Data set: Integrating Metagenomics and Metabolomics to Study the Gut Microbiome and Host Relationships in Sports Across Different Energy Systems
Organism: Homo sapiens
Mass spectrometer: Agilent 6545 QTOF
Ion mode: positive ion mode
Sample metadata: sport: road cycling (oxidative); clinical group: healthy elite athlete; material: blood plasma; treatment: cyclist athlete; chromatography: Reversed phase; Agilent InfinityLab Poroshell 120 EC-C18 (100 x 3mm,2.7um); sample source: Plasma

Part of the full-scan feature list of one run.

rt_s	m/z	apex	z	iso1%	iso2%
379	121.064	3.9e3	-	-	-
379	327.196	2.7e3	-	-	-
379	251.129	2.2e3	-	-	-
379	570.308	1.7e3	-	-	-
379	225.131	1.3e3	-	-	-
381	229.144	4.8e3	-	-	-
381	255.211	1.6e3	-	-	-
381	79.004	1.2e3	-	-	-
382	361.201	7.6e3	-	-	-
382	300.218	2.1e3	-	-	-
383	156.975	1.2e3	-	-	-
385	132.065	1.8e3	-	-	-
387	332.243	4.9e3	-	-	-
388	93.984	1.9e3	-	-	-
388	102.947	1.4e3	-	-	-
391	151.075	6.9e3	-	-	-
391	165.091	3.7e3	-	-	-
393	106.943	2.2e3	-	-	-
394	312.218	3.4e3	-	-	-
396	121.072	1.2e3	-	-	-
397	222.113	1.3e3	-	-	-
397	112.100	1.2e3	-	-	-
398	90.903	1.5e3	-	-	-
400	302.233	7.0e3	-	-	-
401	221.191	2.7e3	-	-	-
401	97.953	1.6e3	-	-	-
401	330.227	1.3e3	-	-	-
404	312.217	5.5e3	-	-	-
408	302.233	1.6e3	-	-	-
409	414.337	6.2e3	1	34	-
409	157.050	2.9e3	-	-	-
409	299.110	2.4e3	-	-	-
417	165.055	1.3e3	-	-	-
418	209.153	1.6e3	-	-	-
419	253.195	5.2e3	-	-	-
419	464.120	3.1e3	1	34	33
419	270.198	2.4e3	-	-	-
419	505.146	2.3e3	-	-	-
419	121.101	1.9e3	-	-	-
419	489.173	1.4e3	-	-	-
420	159.117	1.3e3	-	-	-
421	206.916	1.2e3	-	-	-
424	160.060	1.9e3	-	-	-
426	109.102	1.5e3	-	-	-
426	118.098	1.2e3	-	-	-
427	102.013	1.3e3	-	-	-
430	198.186	6.2e3	-	-	-
430	266.173	1.7e3	-	-	-
431	151.076	5.6e3	-	-	-
431	226.180	4.6e3	-	-	-
431	181.159	1.9e3	-	-	-
431	163.148	1.6e3	-	-	-
432	255.211	1.6e3	-	-	-
432	123.080	1.5e3	-	-	-
432	112.100	1.4e3	-	-	-
432	99.958	1.4e3	-	-	-
435	255.160	3.8e3	-	-	-
435	294.168	2.1e3	-	-	-
437	283.243	4.9e3	1	26	-
438	338.234	2.2e3	-	-	-
441	207.175	2.1e3	-	-	-
442	161.097	1.8e3	-	-	-
442	105.033	1.5e3	-	-	-
442	398.342	1.5e3	-	-	-
443	358.260	5.1e3	1	31	-
445	777.694	3.3e3	-	-	-
447	255.212	5.3e3	1	23	-
447	507.162	2.3e3	-	-	-
447	70.942	2.1e3	-	-	-
447	87.924	1.9e3	-	-	-
450	246.153	3.1e3	-	-	-
451	105.070	1.6e3	-	-	-
452	829.449	3.5e3	1	50	-
452	512.268	2.9e3	-	-	-
452	804.813	2.3e3	-	-	-
452	663.962	1.7e3	-	-	-
453	947.939	7.9e3	-	-	-
453	948.510	4.4e3	-	-	-
453	947.796	3.4e3	1	62	-
453	948.655	3.2e3	-	-	-
453	738.068	2.5e3	-	-	-
453	715.721	1.6e3	-	-	-
453	920.209	1.6e3	-	-	-
453	829.900	1.4e3	-	-	-
453	107.086	1.3e3	-	-	-
453	948.278	1.2e3	-	-	-
454	948.225	7.9e3	-	-	-
454	948.368	7.3e3	-	-	-
454	829.574	7.3e3	2	105	-
454	737.734	6.8e3	-	-	-
454	257.227	3.4e3	-	-	-
454	737.399	3.1e3	1	23	-
454	919.638	2.4e3	-	-	-
454	805.187	2.3e3	-	-	-
454	1072.911	1.4e3	3	129	-
454	948.134	1.3e3	-	-	-
454	664.263	1.2e3	-	-	-
455	737.623	8.3e3	-	-	-
455	737.512	6.1e3	3	113	-
455	737.958	4.3e3	-	-	-
455	299.139	3.4e3	-	-	-
455	805.061	2.8e3	-	-	-
455	830.325	2.3e3	-	-	-
455	919.784	2.2e3	-	-	-
455	919.926	2.0e3	-	-	-
455	664.064	1.6e3	-	-	-
455	919.496	1.6e3	-	-	-
455	1072.745	1.4e3	3	128	-
455	738.292	1.3e3	-	-	-
455	920.357	1.2e3	-	-	-
456	568.245	4.9e3	-	-	-
456	830.199	4.3e3	-	-	-
456	584.262	2.8e3	-	-	-
456	607.253	1.7e3	-	-	-
456	583.256	1.6e3	-	-	-
456	638.180	1.6e3	-	-	-
456	829.770	1.4e3	-	-	-
456	948.940	1.3e3	-	-	-
456	116.973	1.3e3	-	-	-
457	804.937	2.6e3	-	-	-
457	586.377	1.9e3	-	-	-
457	102.947	1.4e3	-	-	-
458	920.068	2.4e3	-	-	-
459	209.117	8.0e3	-	-	-
459	251.128	3.6e3	-	-	-
459	829.323	1.6e3	-	-	-
460	1047.953	1.2e3	-	-	-
461	412.285	8.1e3	1	42	-
461	430.296	7.3e3	1	31	-
461	448.306	4.3e3	-	-	-
461	488.297	3.2e3	-	-	-
461	414.299	2.2e3	-	-	-
461	663.862	1.8e3	-	-	-
463	266.247	1.8e3	-	-	-
463	210.186	1.3e3	-	-	-
464	117.935	1.7e3	-	-	-
465	464.283	1.9e3	-	-	-
465	664.160	1.4e3	-	-	-
466	427.160	1.2e3	-	-	-
467	255.211	1.5e3	-	-	-
468	177.127	3.5e3	-	-	-
469	585.271	4.9e3	1	39	-
469	149.023	3.7e3	-	-	-
472	119.088	2.1e3	-	-	-
472	663.964	1.2e3	-	-	-
473	257.176	7.4e3	1	23	-
473	275.201	6.4e3	1	19	-
473	198.185	4.6e3	-	-	-
473	233.190	4.4e3	-	-	-
473	317.285	2.5e3	-	-	-
473	255.212	1.3e3	-	-	-
474	106.992	2.4e3	-	-	-
474	360.276	2.2e3	-	-	-
475	249.222	2.6e3	-	-	-
476	118.097	1.2e3	-	-	-
479	107.049	8.0e3	-	-	-
479	334.123	4.0e3	-	-	-
479	318.078	3.7e3	-	-	-
479	163.112	1.6e3	-	-	-
479	90.903	1.4e3	-	-	-
480	147.081	3.4e3	-	-	-
480	295.062	2.7e3	-	-	-
480	261.080	1.8e3	-	-	-
480	205.123	1.4e3	-	-	-
481	384.275	2.7e3	-	-	-
482	102.091	8.7e3	-	-	-
482	223.133	5.7e3	-	-	-
483	250.178	4.6e3	1	17	-
483	85.945	2.2e3	-	-	-
483	211.170	2.0e3	-	-	-
484	173.096	1.3e3	-	-	-
485	109.101	3.5e3	-	-	-
485	95.085	2.6e3	-	-	-
485	193.159	1.2e3	-	-	-
486	340.249	7.4e3	-	-	-
486	228.196	1.5e3	-	-	-
487	175.148	1.3e3	-	-	-
489	195.102	1.2e3	-	-	-
490	279.093	6.4e3	1	27	-
490	223.064	2.8e3	-	-	-
490	225.043	2.8e3	-	-	-
490	209.012	1.2e3	-	-	-
491	128.951	1.2e3	-	-	-
492	77.039	4.7e3	-	-	-
492	262.217	1.4e3	-	-	-
494	340.248	4.6e3	-	-	-
494	534.316	1.8e3	-	-	-
494	104.107	1.5e3	-	-	-
495	330.264	3.9e3	-	-	-
496	225.197	3.3e3	-	-	-
497	536.334	1.2e3	-	-	-
498	225.149	1.2e3	-	-	-
499	289.217	5.5e3	-	-	-
499	416.316	3.1e3	-	-	-
499	417.321	1.4e3	-	-	-
500	718.280	1.8e3	-	-	-
500	140.069	1.3e3	-	-	-
501	251.183	1.4e3	-	-	-
502	1026.517	1.2e3	-	-	-
503	1026.387	1.2e3	-	-	-
